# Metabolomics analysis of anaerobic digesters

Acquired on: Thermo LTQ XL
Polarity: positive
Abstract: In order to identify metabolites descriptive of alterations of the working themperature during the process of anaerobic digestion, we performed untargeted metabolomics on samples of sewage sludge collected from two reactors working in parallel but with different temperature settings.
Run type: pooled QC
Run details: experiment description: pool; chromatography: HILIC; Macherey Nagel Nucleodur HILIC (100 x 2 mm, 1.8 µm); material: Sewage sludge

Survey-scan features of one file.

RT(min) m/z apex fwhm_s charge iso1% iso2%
2.16 254.159 5.8e4 51 - - -
2.18 716.060 8.8e3 17 - - -
2.20 122.096 9.0e3 28 - - -
2.23 59.060 3.5e5 14 - - -
2.23 177.043 1.3e5 51 - - -
2.23 283.174 3.6e4 85 - - -
2.23 219.122 3.4e4 40 - - -
2.23 546.399 1.3e4 6 - - -
2.24 713.066 2.1e5 90 - - -
2.24 285.031 9.3e3 11 - - -
2.24 230.247 8.5e3 28 - - -
2.26 318.300 9.7e3 58 - - -
2.26 168.068 7.6e3 17 - - -
2.27 272.170 8.9e3 35 - - -
2.29 101.071 1.2e4 33 - - -
2.30 83.060 3.2e4 27 - - -
2.30 261.130 1.2e4 20 - - -
2.30 503.376 1.1e4 18 - - -
2.30 660.049 9.1e3 19 - - -
2.32 88.063 1.5e4 11 - - -
2.33 74.096 4.6e4 73 - - -
2.33 345.231 7.8e3 29 - - -
2.35 397.294 7.7e3 60 - - -
2.36 137.045 3.6e5 7 - - -
2.36 285.033 8.0e3 10 - - -
2.41 59.060 2.6e5 3 - - -
2.41 177.043 7.3e4 9 - - -
2.42 227.175 3.5e4 37 - - -
2.44 268.096 9.8e3 7 - - -
2.45 59.060 2.5e5 4 - - -
2.45 60.044 2.3e5 6 - - -
2.45 79.989 1.8e5 6 - - -
2.45 254.116 8.3e3 6 - - -
2.47 287.116 2.0e4 14 - - -
2.47 88.063 7.8e3 13 - - -
2.47 111.066 7.6e3 9 - - -
2.48 136.061 3.9e5 6 - - -
2.51 268.108 1.1e4 8 - - -
2.51 267.046 8.6e3 43 - - -
2.53 123.092 1.1e4 7 - - -
2.53 111.066 9.5e3 4 - - -
2.55 287.116 2.4e4 5 - - -
2.56 79.989 3.4e5 6 - - -
2.58 214.016 1.5e4 11 - - -
2.58 268.096 1.2e4 16 - - -
2.61 252.102 3.3e4 15 - - -
2.62 252.090 1.0e4 28 - - -
2.62 233.149 8.5e3 14 - - -
2.65 79.989 3.6e5 9 - - -
2.65 145.097 8.0e4 28 - - -
2.65 253.106 6.1e4 29 1 10 -
2.65 128.070 1.7e4 25 - - -
2.65 179.972 1.6e4 5 - - -
2.67 137.064 1.7e4 29 - - -
2.68 137.048 1.8e4 6 - - -
2.70 60.044 2.6e5 17 - - -
2.70 252.100 2.5e4 6 - - -
2.70 252.097 1.9e4 5 - - -
2.70 252.119 1.6e4 15 - - -
2.70 252.127 1.2e4 15 - - -
2.71 88.075 2.2e5 18 - - -
2.73 252.114 6.2e4 19 1 9 27
2.73 252.104 4.6e4 8 - - -
2.73 252.051 1.0e4 18 - - -
2.78 148.096 5.4e4 40 - - -
2.78 130.086 1.3e4 10 - - -
2.79 252.115 4.3e4 28 - - -
2.79 137.043 3.0e4 5 - - -
2.81 79.989 3.4e5 10 1 2 -
2.81 138.049 7.0e4 14 - - -
2.81 252.103 5.8e4 18 - - -
2.81 268.108 2.5e4 7 - - -
2.82 301.205 1.6e4 29 - - -
2.84 60.044 2.5e5 5 - - -
2.84 537.214 1.3e4 23 - - -
2.84 252.129 1.1e4 24 - - -
2.85 81.987 1.7e4 25 - - -
2.85 270.110 9.7e3 9 - - -
2.87 287.116 4.4e4 19 - - -
2.87 252.122 1.4e4 27 - - -
2.88 252.103 4.1e4 7 - - -
2.88 269.101 2.8e4 44 - - -
2.88 272.258 8.7e3 28 - - -
2.90 59.060 2.0e5 19 - - -
2.90 300.201 9.2e4 93 - - -
2.90 252.124 1.0e4 36 - - -
2.91 321.130 9.6e3 36 - - -
2.93 60.044 2.5e5 5 - - -
2.93 88.075 2.3e5 13 - - -
2.93 69.044 1.0e5 14 - - -
2.93 388.147 1.8e4 29 - - -
2.94 287.116 4.6e4 17 1 14 -
2.94 111.066 1.4e4 17 - - -
2.94 96.921 7.9e3 31 - - -
2.96 270.107 1.2e4 13 - - -
2.96 136.059 9.0e3 13 - - -
2.98 268.117 7.9e3 25 - - -
2.99 60.044 2.6e5 4 - - -
3.01 64.015 1.4e5 40 - - -
3.01 144.982 1.1e5 45 - - -
3.02 79.989 3.9e5 5 - - -
3.02 88.075 2.6e5 8 - - -
3.02 269.107 2.0e5 44 - - -
3.02 268.099 3.5e4 6 - - -
3.02 468.390 7.7e3 8 - - -
3.04 268.114 9.9e3 27 - - -
3.05 81.987 1.6e4 9 - - -
3.05 330.336 1.4e4 76 - - -
3.05 553.209 9.1e3 50 - - -
3.05 112.895 8.2e3 29 - - -
3.07 268.111 2.9e4 9 - - -
3.07 252.103 1.8e4 13 - - -
3.08 138.042 2.5e4 17 - - -
3.11 404.142 1.3e4 17 - - -
3.16 60.044 2.9e5 10 - - -
3.18 88.075 2.6e5 13 - - -
3.18 59.060 2.1e5 14 - - -
3.18 69.044 1.8e5 19 - - -
3.18 138.049 1.6e5 24 1 14 -
3.18 175.001 3.0e4 44 - - -
3.18 224.114 1.3e4 43 - - -
3.19 273.084 1.5e4 41 - - -
3.19 81.044 8.8e3 33 - - -
3.21 157.993 1.3e4 26 - - -
3.21 154.072 7.7e3 27 - - -
3.22 242.080 1.0e4 12 - - -
3.24 268.097 2.2e4 5 - - -
3.25 231.170 1.7e4 20 - - -
3.27 252.102 9.4e3 19 - - -
3.28 199.180 1.1e4 58 - - -
3.28 378.321 1.1e4 19 - - -
3.30 81.987 1.7e4 18 - - -
3.31 88.075 2.6e5 4 - - -
3.33 118.086 9.4e3 13 - - -
3.33 137.022 9.0e3 17 - - -
3.34 164.110 1.1e5 36 - - -
3.34 137.068 1.0e4 19 - - -
3.36 59.060 2.1e5 13 - - -
3.36 138.049 1.8e5 39 - - -
3.36 138.042 3.0e4 53 - - -
3.36 111.066 2.2e4 34 - - -
3.39 272.100 2.5e4 42 - - -
3.39 286.119 9.4e3 10 - - -
3.39 137.058 8.6e3 14 - - -
3.41 268.098 1.8e4 18 - - -
3.41 358.039 8.0e3 39 - - -
3.42 287.116 4.2e4 16 - - -
3.42 291.048 4.0e4 56 - - -
3.42 254.096 1.7e4 44 - - -
3.42 538.198 8.8e3 18 - - -
3.44 88.075 3.0e5 11 - - -
3.44 69.044 2.3e5 11 - - -
3.44 217.154 1.0e4 30 - - -
3.45 64.015 1.6e5 21 - - -
3.45 327.201 1.0e4 39 - - -
3.45 505.177 8.3e3 34 - - -
3.48 118.086 1.4e4 66 - - -
3.53 79.989 3.8e5 6 - - -
3.53 253.093 1.8e5 47 - - -
3.53 137.042 4.5e4 6 - - -
3.53 137.058 1.1e4 11 - - -
3.54 163.017 2.1e4 42 - - -
3.54 203.139 1.3e4 30 - - -
3.54 199.038 1.1e4 65 - - -
3.56 59.060 1.9e5 7 - - -
3.56 159.043 1.0e5 61 - - -
3.56 179.972 1.5e4 12 - - -
3.56 311.146 1.3e4 9 - - -
3.58 88.075 2.8e5 7 - - -
3.61 287.116 5.2e4 9 1 16 -
3.61 140.081 1.0e4 26 - - -
3.65 83.060 2.8e4 68 - - -
3.68 60.044 3.4e5 8 - - -
3.68 88.075 3.0e5 8 - - -
3.70 60.044 2.4e5 4 - - -
3.73 359.068 9.0e3 18 - - -
3.75 60.044 2.9e5 6 - - -
3.79 59.060 2.0e5 20 - - -
3.79 327.201 1.6e4 8 - - -
3.79 258.242 1.0e4 64 - - -
3.81 137.043 3.7e4 10 - - -
3.81 268.097 1.2e4 11 - - -
3.81 137.058 9.1e3 18 - - -
3.81 89.079 8.1e3 10 - - -
3.82 64.015 2.4e5 3 - - -
3.82 344.227 7.4e4 61 - - -
3.82 302.305 2.7e4 75 - - -
3.82 165.113 1.0e4 5 - - -
3.82 404.142 9.6e3 16 - - -
3.82 152.959 9.3e3 13 - - -
3.82 105.042 8.2e3 17 - - -
3.84 225.054 6.4e4 135 - - -
3.84 356.041 1.4e4 52 - - -
3.85 213.054 1.3e4 112 - - -
3.87 378.148 7.7e3 15 - - -
3.89 88.075 3.5e5 4 1 2 -
3.89 370.331 9.3e3 13 - - -
3.90 60.044 3.5e5 19 - - -
3.90 287.116 4.6e4 17 - - -
3.92 365.157 9.8e3 32 - - -
